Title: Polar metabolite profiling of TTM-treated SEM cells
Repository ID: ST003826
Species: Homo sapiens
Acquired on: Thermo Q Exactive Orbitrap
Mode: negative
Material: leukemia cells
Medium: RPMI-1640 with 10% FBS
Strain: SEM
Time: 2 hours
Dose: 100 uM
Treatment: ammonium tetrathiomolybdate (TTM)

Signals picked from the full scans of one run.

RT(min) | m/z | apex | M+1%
0.19 | 132.056 | 2.9e5 | -
0.19 | 107.036 | 2.9e5 | -
0.19 | 131.036 | 2.9e5 | -
0.19 | 163.062 | 2.0e5 | -
0.23 | 216.853 | 3.5e5 | -
0.39 | 116.928 | 2.9e6 | -
0.39 | 166.054 | 2.5e6 | -
0.39 | 117.928 | 3.4e5 | -
0.41 | 106.041 | 1.2e6 | -
0.41 | 83.025 | 5.1e5 | -
0.65 | 106.041 | 7.1e5 | -
0.87 | 135.945 | 1.6e6 | -
0.89 | 137.940 | 6.8e5 | -
0.93 | 166.054 | 2.6e6 | -
1.15 | 106.041 | 6.7e5 | -
1.23 | 166.054 | 2.6e6 | -
1.27 | 272.883 | 3.4e6 | -
1.27 | 273.882 | 6.5e5 | -
1.27 | 350.860 | 3.3e5 | -
1.27 | 274.880 | 2.8e5 | -
1.29 | 195.905 | 1.4e6 | 8
1.29 | 192.911 | 4.6e5 | -
1.29 | 196.903 | 3.8e5 | -
1.29 | 270.888 | 2.0e5 | -
1.31 | 717.300 | 3.2e5 | -
1.33 | 819.520 | 5.7e5 | 48
1.33 | 810.531 | 4.7e5 | -
1.33 | 909.551 | 4.3e5 | 57
1.33 | 107.036 | 2.6e5 | -
1.35 | 887.567 | 3.1e6 | 44
1.35 | 834.530 | 1.3e6 | 73
1.35 | 863.568 | 1.2e6 | 49
1.35 | 747.519 | 1.1e6 | -
1.35 | 836.547 | 9.6e5 | 50
1.35 | 143.915 | 7.3e5 | -
1.35 | 865.506 | 6.0e5 | 62
1.35 | 911.567 | 4.7e5 | 60
1.35 | 773.537 | 4.2e5 | -
1.35 | 859.537 | 3.1e5 | 48
1.35 | 857.521 | 2.0e5 | 56
1.37 | 484.305 | 2.3e6 | 30
1.37 | 883.537 | 1.2e6 | 49
1.37 | 786.532 | 9.5e5 | 52
1.37 | 760.517 | 8.2e5 | 44
1.37 | 775.552 | 7.9e5 | 74
1.37 | 812.547 | 5.2e5 | 56
1.37 | 913.582 | 2.7e5 | 35
1.37 | 821.533 | 2.3e5 | -
1.37 | 833.519 | 2.3e5 | -
1.39 | 284.259 | 1.9e6 | 17
1.39 | 165.040 | 1.4e6 | -
1.39 | 861.553 | 1.3e6 | 55
1.39 | 434.308 | 1.1e6 | 29
1.39 | 328.285 | 1.1e6 | 25
1.39 | 626.272 | 1.1e6 | -
1.39 | 313.078 | 7.7e5 | -
1.39 | 282.280 | 7.4e5 | 17
1.39 | 534.301 | 7.2e5 | 22
1.39 | 223.028 | 6.6e5 | -
1.39 | 746.513 | 6.1e5 | -
1.39 | 599.500 | 4.5e5 | 31
1.39 | 697.293 | 3.7e5 | 58
1.39 | 714.510 | 3.2e5 | -
1.39 | 72.703 | 2.4e5 | -
1.39 | 811.535 | 2.3e5 | -
1.39 | 365.236 | 2.3e5 | -
1.39 | 477.288 | 2.2e5 | -
1.39 | 406.277 | 2.1e5 | -
1.41 | 312.290 | 2.1e6 | 20
1.41 | 766.543 | 1.4e6 | 53
1.41 | 748.531 | 1.3e6 | 43
1.41 | 239.059 | 1.2e6 | -
1.41 | 764.525 | 9.7e5 | 47
1.41 | 441.252 | 7.5e5 | 35
1.41 | 473.281 | 7.3e5 | 31
1.41 | 337.205 | 5.7e5 | -
1.41 | 381.230 | 4.5e5 | -
1.41 | 802.562 | 4.3e5 | 63
1.41 | 724.529 | 4.3e5 | 36
1.41 | 529.304 | 4.2e5 | -
1.41 | 456.273 | 3.7e5 | -
1.41 | 769.561 | 3.7e5 | 74
1.41 | 393.768 | 3.6e5 | 42
1.41 | 425.257 | 3.6e5 | -
1.41 | 761.552 | 3.2e5 | -
1.41 | 720.499 | 2.9e5 | 62
1.41 | 575.993 | 2.6e5 | -
1.41 | 326.269 | 2.6e5 | -
1.41 | 469.283 | 2.3e5 | -
1.43 | 818.557 | 2.1e6 | -
1.43 | 353.200 | 1.8e6 | 22
1.43 | 750.548 | 1.7e6 | -
1.43 | 742.540 | 1.6e6 | 46
1.43 | 339.199 | 1.4e6 | -
1.43 | 397.226 | 1.1e6 | -
1.43 | 722.515 | 1.0e6 | 46
1.43 | 536.503 | 8.7e5 | 33
1.43 | 485.278 | 7.6e5 | 30
1.43 | 774.546 | 7.2e5 | -
1.43 | 698.560 | 7.2e5 | 42
1.43 | 894.587 | 4.2e5 | -
1.43 | 321.210 | 3.9e5 | -
1.43 | 778.564 | 3.7e5 | -
1.43 | 573.331 | 3.4e5 | -
1.43 | 777.564 | 2.9e5 | -
1.43 | 873.608 | 2.8e5 | -
1.43 | 717.529 | 2.6e5 | -
1.43 | 896.601 | 2.4e5 | -
1.43 | 517.316 | 2.2e5 | -
1.43 | 673.483 | 2.1e5 | -
1.45 | 325.184 | 3.2e6 | 20
1.45 | 309.173 | 1.9e6 | 16
1.45 | 297.152 | 1.9e6 | 24
1.45 | 251.165 | 1.4e6 | -
1.45 | 844.574 | 8.7e5 | 56
1.45 | 85.004 | 2.7e5 | -
1.45 | 826.561 | 2.1e5 | -
1.47 | 792.542 | 3.1e6 | 51
1.47 | 763.564 | 2.3e6 | -
1.47 | 265.147 | 1.9e6 | -
1.47 | 847.594 | 1.9e6 | -
1.47 | 849.609 | 1.1e6 | -
1.47 | 868.573 | 1.0e6 | 39
1.47 | 768.557 | 7.7e5 | -
1.47 | 822.579 | 7.2e5 | -
1.47 | 842.558 | 6.1e5 | 82
1.47 | 814.561 | 4.0e5 | -
1.47 | 861.615 | 3.7e5 | -
1.47 | 726.545 | 2.5e5 | -
1.47 | 701.536 | 2.0e5 | -
1.49 | 819.560 | 1.2e6 | -
1.49 | 893.576 | 3.9e5 | -
1.49 | 134.894 | 3.5e5 | -
1.49 | 341.179 | 3.4e5 | -
1.49 | 297.243 | 2.9e5 | -
1.49 | 524.918 | 2.9e5 | -
1.51 | 298.942 | 1.3e6 | -
1.51 | 168.966 | 7.2e5 | -
1.51 | 388.060 | 6.4e5 | -
1.51 | 271.227 | 4.2e5 | -
1.51 | 804.577 | 3.3e5 | -
1.51 | 832.572 | 3.2e5 | -
1.51 | 250.144 | 2.8e5 | -
1.51 | 106.996 | 2.5e5 | -
1.53 | 276.987 | 2.6e6 | 17
1.53 | 848.605 | 2.3e6 | -
1.53 | 391.023 | 1.8e6 | -
1.53 | 180.012 | 1.8e6 | -
1.53 | 281.248 | 1.3e6 | -
1.53 | 260.992 | 1.3e6 | -
1.53 | 224.002 | 1.1e6 | -
1.53 | 259.984 | 1.1e6 | -
1.53 | 447.133 | 9.9e5 | -
1.53 | 751.551 | 8.2e5 | -
1.53 | 369.979 | 8.0e5 | -
1.53 | 151.980 | 7.0e5 | -
1.53 | 832.984 | 6.5e5 | 70
1.53 | 337.012 | 6.4e5 | -
1.53 | 878.974 | 6.2e5 | 55
1.53 | 94.753 | 6.2e5 | -
1.53 | 700.530 | 5.7e5 | -
1.53 | 872.604 | 5.4e5 | -
1.53 | 268.982 | 5.4e5 | -
1.53 | 331.140 | 5.3e5 | -
1.53 | 334.001 | 5.1e5 | -
1.53 | 179.017 | 5.0e5 | -
1.53 | 94.225 | 4.8e5 | -
1.53 | 860.612 | 4.6e5 | -
1.53 | 107.991 | 4.3e5 | -
1.53 | 341.060 | 4.1e5 | -
1.53 | 486.940 | 3.5e5 | -
1.53 | 321.001 | 3.5e5 | -
1.53 | 214.000 | 3.4e5 | -
1.53 | 94.224 | 3.1e5 | -
1.53 | 108.003 | 3.1e5 | -
1.53 | 340.203 | 3.1e5 | -
1.53 | 182.028 | 3.0e5 | -
1.53 | 832.609 | 2.8e5 | -
1.53 | 269.211 | 2.5e5 | -
1.53 | 233.154 | 2.4e5 | -
1.54 | 152.988 | 3.4e6 | -
1.54 | 522.920 | 2.5e6 | -
1.54 | 275.979 | 2.2e6 | -
1.54 | 94.114 | 1.4e6 | -
1.54 | 798.250 | 1.3e6 | 32
1.54 | 123.998 | 9.4e5 | -
1.54 | 305.018 | 8.3e5 | -
1.54 | 94.112 | 7.7e5 | -
1.54 | 185.968 | 7.4e5 | -
1.54 | 105.751 | 7.2e5 | -
1.54 | 290.990 | 7.0e5 | -
1.54 | 794.552 | 5.7e5 | -
1.54 | 716.525 | 5.6e5 | -
1.54 | 241.144 | 5.2e5 | -
1.54 | 816.032 | 4.7e5 | 64
1.54 | 154.994 | 3.7e5 | -
1.54 | 834.624 | 3.5e5 | -
1.54 | 289.023 | 3.3e5 | -
1.54 | 225.010 | 3.3e5 | -
1.54 | 316.010 | 3.0e5 | -
